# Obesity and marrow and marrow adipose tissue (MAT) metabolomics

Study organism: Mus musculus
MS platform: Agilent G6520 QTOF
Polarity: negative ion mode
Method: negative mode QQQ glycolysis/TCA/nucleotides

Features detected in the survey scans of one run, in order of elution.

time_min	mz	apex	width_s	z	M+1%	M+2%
21.04	119.037	4.2e2	5	-	-	-
21.05	412.825	7.7e2	37	-	-	-
21.05	513.292	7.4e2	13	-	-	-
21.05	446.241	6.5e2	14	-	-	-
21.05	291.088	6.1e2	19	-	-	-
21.05	449.291	5.7e2	14	-	-	-
21.05	194.905	5.6e2	9	-	-	-
21.05	458.224	4.7e2	17	-	-	-
21.07	442.868	8.5e2	62	-	-	-
21.09	473.269	8.0e2	44	-	-	-
21.10	290.904	6.6e2	12	-	-	-
21.10	253.021	4.8e2	18	-	-	-
21.12	253.017	3.7e2	10	-	-	-
21.14	330.919	8.3e2	18	-	-	-
21.14	372.969	6.4e2	8	-	-	-
21.14	274.050	5.6e2	20	-	-	-
21.14	260.919	5.5e2	11	-	-	-
21.14	464.265	5.4e2	13	-	-	-
21.14	637.334	4.8e2	6	-	-	-
21.15	671.336	4.5e2	17	-	-	-
21.17	513.300	6.8e2	13	-	-	-
21.19	257.929	9.0e2	29	-	-	-
21.19	491.271	5.6e2	14	-	-	-
21.20	309.103	7.4e2	45	-	-	-
21.20	490.804	5.9e2	66	-	-	-
21.20	402.995	4.8e2	31	-	-	-
21.22	194.907	5.2e2	10	-	-	-
21.24	529.292	7.2e2	67	-	-	-
21.25	367.888	8.3e2	32	-	-	-
21.25	270.901	7.6e2	52	-	-	-
21.25	408.283	5.4e2	22	-	-	-
21.25	502.264	5.2e2	16	-	-	-
21.25	449.289	5.1e2	24	-	-	-
21.25	485.269	5.0e2	8	-	-	-
21.25	176.044	4.7e2	28	-	-	-
21.27	490.281	9.0e2	53	-	-	-
21.27	505.280	8.4e2	11	-	-	-
21.27	371.870	8.0e2	72	-	-	-
21.27	284.268	7.9e2	25	-	-	-
21.27	499.276	6.8e2	16	-	-	-
